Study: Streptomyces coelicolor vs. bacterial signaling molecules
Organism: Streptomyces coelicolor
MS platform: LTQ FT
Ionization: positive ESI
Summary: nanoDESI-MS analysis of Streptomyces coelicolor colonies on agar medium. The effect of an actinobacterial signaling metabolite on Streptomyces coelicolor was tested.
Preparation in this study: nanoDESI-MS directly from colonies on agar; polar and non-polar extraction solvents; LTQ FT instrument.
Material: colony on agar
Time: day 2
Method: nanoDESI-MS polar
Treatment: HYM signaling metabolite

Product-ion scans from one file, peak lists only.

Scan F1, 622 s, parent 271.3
TOP: 224.9. HIGH: 253.1. MID: 252.1 / 211.1 / 254.1 / 203.0 / 255.0. LOW: 210.1 / 212.0 / 229.1 / 262.9 / 261.9 / 228.1 / 213.0 / 166.0 / 224.1 / 200.0 / 241.8 / 239.0 / 257.0 / 226.0 / 158.2 / 111.9 / 227.0 / 261.0 / 240.8 / 135.9 / 155.0 / 156.0 / 242.9 / 182.1 / 237.1 / 181.0 / 213.9 / 179.9.

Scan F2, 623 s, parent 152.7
TOP: 134.9. HIGH: 110.9 / 140.0 / 133.9. MID: 105.9 / 128.8 / 109.8 / 130.8 / 139.3 / 131.5 / 143.0 / 107.8 / 111.8. LOW: 129.9 / 124.0 / 142.4 / 109.0 / 122.9 / 103.8 / 143.8 / 127.8 / 125.0 / 135.9 / 140.9 / 106.9 / 80.8 / 83.9.

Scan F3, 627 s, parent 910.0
TOP: 890.4 / 892.4. HIGH: 891.4. MID: 893.5 / 764.2 / 778.4 / 865.3 / 894.5 / 793.3 / 887.4 / 780.4 / 835.3 / 818.2 / 850.5 / 848.3 / 745.1 / 846.3 / 847.4 / 836.5 / 819.5 / 746.2 / 788.6 / 820.2 / 860.1 / 874.4 / 883.4 / 810.3 / 866.4 / 592.4 / 795.5. LOW: 863.0 / 789.5 / 872.7 / 794.2 / 777.2 / 710.3.

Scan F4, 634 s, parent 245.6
TOP: 227.0 / 181.0. HIGH: 217.0 / 228.0. MID: 119.9 / 226.0 / 146.9 / 200.0 / 185.0 / 235.5 / 156.1 / 128.9 / 229.0 / 236.0 / 218.1 / 132.0 / 181.9 / 236.6 / 201.0 / 148.1. LOW: 209.1 / 215.1 / 176.0 / 186.0 / 203.1 / 85.9 / 214.0 / 199.1 / 202.1 / 210.0 / 173.1 / 129.9 / 198.1 / 157.9 / 154.9 / 111.9.

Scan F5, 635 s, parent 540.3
TOP: 521.2 / 522.2 / 523.2. HIGH: 424.2 / 509.2 / 496.2 / 442.2. MID: 439.2 / 360.2 / 480.2 / 530.3 / 479.1 / 450.2 / 497.2 / 481.1 / 425.2 / 408.2 / 412.3 / 510.2 / 449.1 / 426.3 / 410.3 / 529.7 / 407.3 / 482.1 / 467.2 / 505.2 / 530.8 / 495.2 / 367.2 / 504.3 / 423.1 / 455.2 / 503.2 / 419.2 / 392.1.

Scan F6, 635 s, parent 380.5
TOP: 290.0. MID: 361.1 / 362.1 / 363.1 / 370.5 / 266.1 / 283.1 / 290.6 / 371.3 / 337.2 / 335.1 / 372.2. LOW: 349.3 / 264.1 / 353.3 / 282.0 / 342.9 / 334.1 / 358.8 / 350.1 / 267.1 / 249.1 / 263.1 / 336.1 / 331.1 / 260.9 / 369.8 / 364.1 / 231.0 / 319.1 / 214.0 / 320.9 / 225.9 / 345.1 / 268.1 / 248.0.

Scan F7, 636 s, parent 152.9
TOP: 134.9. HIGH: 110.8 / 134.0 / 140.2. MID: 105.9 / 128.9 / 131.4 / 143.7 / 109.8 / 111.8 / 129.8 / 142.9 / 141.2. LOW: 135.9 / 123.9 / 108.9 / 124.9 / 123.0 / 107.9 / 106.9 / 127.9 / 104.0 / 130.7 / 83.8 / 81.0 / 149.2.

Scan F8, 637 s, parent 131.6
TOP: 122.4. MID: 128.7 / 113.6 / 110.8 / 119.7 / 121.0 / 116.6 / 84.8 / 120.4 / 127.4 / 123.1 / 126.6 / 112.0. LOW: 93.8 / 117.9 / 85.9 / 59.9.

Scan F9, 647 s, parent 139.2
TOP: 95.9 / 73.9. HIGH: 120.8. MID: 121.8 / 94.8 / 113.9. LOW: 126.5 / 80.8 / 73.4 / 127.3 / 81.8 / 122.8 / 119.9.

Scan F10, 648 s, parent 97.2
TOP: 85.7 / 94.7 / 80.9 / 84.4 / 69.0 / 93.3. HIGH: 74.0 / 90.9 / 85.0 / 94.0 / 82.1. MID: 69.9 / 83.9 / 91.4 / 54.9 / 86.4 / 82.9 / 70.9 / 92.3 / 96.9 / 79.8 / 73.0 / 75.5.

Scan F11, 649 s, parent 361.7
TOP: 343.1 / 246.0 / 338.3 / 272.0. HIGH: 344.1 / 245.0 / 213.9 / 352.2 / 323.0 / 262.7. MID: 230.0 / 180.9 / 229.1 / 218.0 / 356.4 / 210.1 / 207.9 / 334.4 / 339.2 / 263.3 / 301.0 / 346.3 / 247.0 / 270.7 / 217.2 / 325.2 / 312.7 / 318.3 / 239.1 / 263.9 / 351.7 / 188.8 / 345.3 / 352.8 / 271.5 / 115.9.

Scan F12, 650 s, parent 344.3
TOP: 325.1 / 172.9. HIGH: 298.1 / 284.0 / 319.3 / 270.0 / 227.1 / 199.0 / 269.2 / 273.3 / 316.2 / 326.0 / 233.1 / 245.0. MID: 174.9 / 299.2 / 185.0 / 327.4 / 288.1 / 174.1 / 218.1 / 296.1 / 313.3 / 201.9 / 206.1 / 297.1 / 161.1 / 280.1 / 302.0 / 118.0. LOW: 204.1 / 172.3.

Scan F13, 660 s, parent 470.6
TOP: 452.2 / 451.3. HIGH: 453.1 / 461.0 / 354.1 / 355.2 / 350.1. MID: 434.2 / 324.1 / 425.3 / 339.1 / 427.1 / 426.1 / 461.7 / 454.2 / 290.0 / 308.3 / 356.2 / 435.2 / 379.4 / 365.0 / 351.1 / 338.1 / 323.2 / 440.2 / 340.2 / 380.2 / 409.8 / 410.3 / 226.2 / 433.4 / 381.2 / 448.0 / 411.1 / 244.2 / 373.2.

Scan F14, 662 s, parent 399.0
TOP: 380.2 / 250.0 / 381.2. HIGH: 382.1 / 298.1. MID: 389.2 / 284.0 / 308.0 / 388.7 / 283.0 / 354.1 / 267.1 / 390.3 / 339.1 / 285.1 / 286.1 / 355.1 / 338.1 / 389.7 / 269.2 / 368.0 / 308.7 / 279.2 / 268.1 / 210.1 / 266.0 / 299.1 / 207.1 / 270.1 / 282.0 / 383.9 / 301.1 / 353.2 / 229.9 / 375.8 / 362.2.

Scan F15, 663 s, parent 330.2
TOP: 184.9. MID: 312.1 / 311.2 / 186.0 / 299.1 / 302.1 / 216.1. LOW: 284.0 / 301.2 / 313.2 / 287.3 / 320.3 / 257.3 / 199.8 / 246.5 / 286.1 / 201.9 / 232.1 / 242.1 / 226.9 / 298.0 / 183.1 / 172.1 / 173.0 / 175.2 / 147.1 / 295.3 / 254.1 / 283.2 / 166.9 / 282.0 / 158.9 / 296.1 / 281.4 / 239.1 / 217.1.

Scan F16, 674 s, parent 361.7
TOP: 244.9 / 246.1. HIGH: 343.1 / 338.3 / 344.3 / 339.4 / 322.9. MID: 247.1 / 352.2 / 343.7 / 271.2 / 213.9 / 314.8 / 180.9 / 218.2 / 316.1 / 345.3 / 249.2 / 342.2 / 326.1 / 248.1 / 305.2 / 318.2 / 332.3 / 231.0 / 132.1 / 263.0 / 228.6 / 301.2 / 300.6 / 198.9 / 213.1 / 324.0 / 272.0 / 334.9 / 324.5.

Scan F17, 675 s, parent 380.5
TOP: 290.1. MID: 362.3 / 361.1 / 290.7 / 363.2 / 283.1 / 266.0. LOW: 249.0 / 371.9 / 226.0 / 371.0 / 352.2 / 370.2 / 364.2 / 347.3 / 350.0 / 232.2 / 321.0 / 248.0 / 351.2 / 265.0 / 319.2 / 331.1 / 251.2 / 238.1 / 337.4 / 349.3 / 214.0 / 353.4 / 320.0 / 359.3 / 334.3 / 222.0 / 263.0 / 310.0 / 335.2.

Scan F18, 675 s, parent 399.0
TOP: 381.1 / 380.1 / 250.1. HIGH: 298.1 / 382.1 / 389.5. MID: 284.1 / 307.9 / 283.1 / 388.7 / 354.1 / 339.0 / 390.4 / 267.1 / 353.2 / 368.4 / 309.1 / 308.6 / 338.0 / 286.2 / 341.0 / 207.1 / 320.9 / 269.1 / 301.2 / 279.1 / 285.1 / 355.1 / 230.0 / 268.1 / 363.2 / 266.0 / 270.2 / 362.1 / 299.1 / 251.1.

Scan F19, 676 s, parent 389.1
TOP: 380.0 / 358.2 / 366.4 / 367.5 / 380.8. HIGH: 379.4 / 375.1 / 370.7 / 382.5 / 179.0. MID: 369.4 / 325.7 / 334.1 / 340.1. LOW: 289.0 / 226.2 / 296.6 / 240.2 / 274.2.

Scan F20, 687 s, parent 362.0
TOP: 344.1 / 246.0 / 343.1 / 272.0 / 245.0. HIGH: 338.3 / 322.7 / 353.0. MID: 214.1 / 351.6 / 263.1 / 339.2 / 301.1 / 326.1 / 352.2 / 249.1 / 229.0 / 323.7 / 181.0 / 247.0 / 217.0 / 345.2 / 300.4 / 271.0 / 315.0 / 231.1 / 304.6 / 215.0 / 290.3 / 264.0 / 315.9 / 318.4 / 243.9 / 319.2 / 317.2 / 217.9.

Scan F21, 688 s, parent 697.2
TOP: 679.2 / 652.3 / 678.2. HIGH: 549.4 / 653.3 / 680.3. MID: 677.2 / 633.2 / 651.2 / 516.0 / 550.4 / 531.1 / 577.3 / 551.5 / 509.3 / 453.2 / 581.2 / 638.8 / 576.1 / 606.2 / 654.3 / 582.3 / 568.1 / 635.2 / 661.3 / 565.3 / 597.2 / 579.1 / 665.9 / 497.1 / 607.3 / 566.1 / 624.0 / 567.1 / 580.3 / 667.2.

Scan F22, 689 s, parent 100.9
TOP: 89.3 / 82.8. HIGH: 83.9. MID: 72.0 / 98.4 / 91.3 / 56.8 / 72.8 / 94.9 / 91.8 / 97.5. LOW: 60.7 / 62.9 / 95.5 / 84.9 / 86.0 / 54.9 / 86.9 / 82.1 / 92.8 / 55.9 / 68.8.

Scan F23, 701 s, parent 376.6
TOP: 261.0 / 359.1. HIGH: 358.0 / 245.1 / 357.1. MID: 367.1 / 262.1 / 367.7 / 286.6 / 229.9 / 131.9 / 332.1 / 331.1 / 341.2 / 366.1 / 285.1 / 258.0 / 260.1 / 279.1 / 315.3 / 196.1 / 244.0 / 364.6 / 317.3 / 347.4 / 370.3 / 242.9. LOW: 345.5 / 340.2 / 228.2 / 329.2 / 271.2 / 147.1 / 247.9 / 368.3 / 344.8.

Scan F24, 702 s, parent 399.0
TOP: 250.0 / 381.1 / 380.1. HIGH: 298.0 / 382.0. MID: 389.0 / 309.0 / 284.1 / 307.9 / 339.0 / 354.1 / 283.1 / 389.8 / 268.1 / 266.0 / 301.1 / 368.1 / 299.1 / 270.1 / 267.2 / 390.5 / 355.2 / 338.2 / 269.1 / 217.9 / 219.1 / 353.1 / 210.1 / 341.1 / 251.1 / 285.0 / 286.1 / 264.0 / 252.0 / 187.1 / 362.1.

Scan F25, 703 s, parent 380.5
TOP: 289.9. MID: 362.2 / 363.1 / 361.1 / 370.9 / 290.6 / 266.1 / 283.0 / 371.9 / 249.0. LOW: 370.1 / 364.3 / 344.1 / 232.1 / 336.1 / 265.0 / 350.0 / 333.9 / 267.1 / 321.0 / 319.1 / 345.2 / 289.4 / 343.1 / 264.0 / 281.0 / 318.3 / 213.9 / 320.0 / 252.1 / 222.1 / 282.1 / 226.1 / 195.2 / 248.1 / 359.8.

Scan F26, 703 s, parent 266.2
TOP: 249.0 / 248.1. HIGH: 109.9 / 236.9 / 221.1. MID: 152.0 / 193.1 / 224.2 / 81.9 / 113.7 / 155.0 / 238.0 / 179.0. LOW: 167.2 / 247.0 / 127.0 / 217.0 / 203.3 / 219.9.

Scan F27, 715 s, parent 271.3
TOP: 224.9 / 253.1. HIGH: 252.1. MID: 211.1 / 254.0 / 255.1 / 212.0 / 229.1 / 213.0 / 203.0 / 210.1. LOW: 228.1 / 166.0 / 261.3 / 263.0 / 111.9 / 200.1 / 262.0 / 239.0 / 227.0 / 226.0 / 257.0 / 158.0 / 155.9 / 193.9 / 242.0 / 182.1 / 199.1 / 135.9 / 237.1 / 224.0 / 181.0 / 241.0 / 185.0 / 236.1 / 239.9.

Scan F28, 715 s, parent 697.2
TOP: 678.2 / 652.3 / 679.3. HIGH: 549.4 / 651.3. MID: 653.2 / 680.3 / 677.2 / 453.3 / 633.3 / 550.4 / 576.2 / 509.1 / 568.4 / 686.9 / 666.1 / 636.1 / 638.1 / 440.2 / 565.2 / 581.2 / 660.2 / 564.2 / 567.3 / 531.2 / 566.2 / 582.3 / 634.3 / 639.0 / 534.3 / 583.3 / 580.2 / 654.4 / 636.7 / 613.2 / 516.1.

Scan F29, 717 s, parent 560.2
TOP: 542.3 / 541.3. HIGH: 543.3 / 379.1. MID: 515.2 / 444.2 / 445.3 / 551.2 / 439.3 / 516.3 / 549.9 / 523.2 / 413.1 / 499.1 / 443.3 / 440.2 / 524.3 / 500.1 / 397.1 / 446.2 / 244.1 / 469.2 / 412.2 / 428.1 / 502.1 / 361.1 / 429.2 / 544.2 / 529.2 / 470.1 / 431.1 / 398.1 / 501.1 / 525.4 / 380.1 / 513.1.

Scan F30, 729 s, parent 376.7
TOP: 261.0. HIGH: 245.1 / 359.1 / 367.7 / 357.2 / 358.2. MID: 131.9 / 262.0 / 367.2 / 286.8 / 366.2 / 230.1 / 148.0 / 315.1 / 263.1 / 117.9 / 270.1 / 341.3 / 285.7 / 244.1 / 243.0 / 296.0 / 368.2 / 196.1 / 330.0 / 345.3 / 339.1 / 319.7 / 332.2. LOW: 347.0 / 331.0 / 166.1 / 360.2 / 129.0 / 195.5 / 316.3.
